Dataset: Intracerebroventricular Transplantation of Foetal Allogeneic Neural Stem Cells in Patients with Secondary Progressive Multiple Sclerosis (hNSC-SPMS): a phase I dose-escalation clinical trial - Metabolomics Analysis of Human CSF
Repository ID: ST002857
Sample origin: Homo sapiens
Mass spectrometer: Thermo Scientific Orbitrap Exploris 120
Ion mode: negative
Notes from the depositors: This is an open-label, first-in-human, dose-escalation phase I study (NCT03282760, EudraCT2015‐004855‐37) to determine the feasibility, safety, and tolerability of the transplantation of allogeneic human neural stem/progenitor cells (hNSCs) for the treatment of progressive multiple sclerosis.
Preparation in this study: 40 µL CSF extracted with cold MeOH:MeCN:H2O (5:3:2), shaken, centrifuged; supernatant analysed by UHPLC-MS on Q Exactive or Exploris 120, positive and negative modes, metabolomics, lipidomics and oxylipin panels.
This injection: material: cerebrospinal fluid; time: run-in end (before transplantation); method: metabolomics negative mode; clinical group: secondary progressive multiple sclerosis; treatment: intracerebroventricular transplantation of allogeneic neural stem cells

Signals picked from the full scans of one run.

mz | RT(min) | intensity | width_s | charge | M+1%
864.9321 | 0.78 | 1.3e5 | 2 | - | -
950.9279 | 0.79 | 4.1e5 | 6 | - | -
892.8866 | 0.79 | 4.0e5 | 6 | - | -
693.4401 | 0.79 | 2.9e5 | 6 | 2 | 125
712.9063 | 0.79 | 2.7e5 | 4 | - | -
818.8700 | 0.79 | 2.5e5 | 2 | - | -
115.0401 | 0.79 | 1.4e5 | 2 | - | -
908.8600 | 0.79 | 1.4e5 | 3 | - | -
745.9205 | 0.79 | 5.8e5 | 5 | - | -
626.9376 | 0.79 | 4.7e5 | 6 | - | -
611.4372 | 0.79 | 3.0e5 | 6 | - | -
729.9468 | 0.79 | 2.8e5 | 6 | - | -
933.8875 | 0.79 | 2.1e5 | 4 | - | -
524.9385 | 0.79 | 1.5e5 | 2 | - | -
608.9004 | 0.79 | 1.1e5 | 4 | - | -
648.4737 | 0.80 | 3.7e5 | 6 | - | -
794.9376 | 0.80 | 3.6e5 | 5 | - | -
798.9027 | 0.80 | 3.3e5 | 5 | - | -
726.9322 | 0.80 | 3.2e5 | 5 | - | -
734.4418 | 0.80 | 3.0e5 | 5 | - | -
767.9335 | 0.80 | 3.0e5 | 6 | - | -
676.9642 | 0.80 | 2.3e5 | 5 | - | -
689.4751 | 0.80 | 2.1e5 | 5 | - | -
856.9447 | 0.80 | 2.0e5 | 5 | - | -
619.9295 | 0.80 | 1.9e5 | 2 | - | -
606.9985 | 0.80 | 1.6e5 | 1 | - | -
789.8776 | 0.80 | 1.5e5 | 2 | - | -
861.9171 | 0.80 | 1.5e5 | 1 | - | -
529.9400 | 0.80 | 1.2e5 | 2 | - | -
576.9977 | 0.80 | 1.2e5 | 1 | - | -
693.9178 | 0.80 | 1.1e5 | 2 | - | -
827.9228 | 0.80 | 3.8e5 | 6 | 2 | 52
635.9630 | 0.80 | 3.5e5 | 5 | - | -
227.1013 | 0.80 | 3.1e5 | 5 | - | -
701.9312 | 0.80 | 1.8e5 | 2 | - | -
248.9854 | 0.80 | 1.6e5 | 2 | - | -
113.9935 | 0.80 | 1.4e5 | 4 | - | -
255.1074 | 0.80 | 1.3e5 | 4 | - | -
742.4576 | 0.80 | 1.3e5 | 2 | - | -
791.8961 | 0.80 | 1.1e5 | 2 | - | -
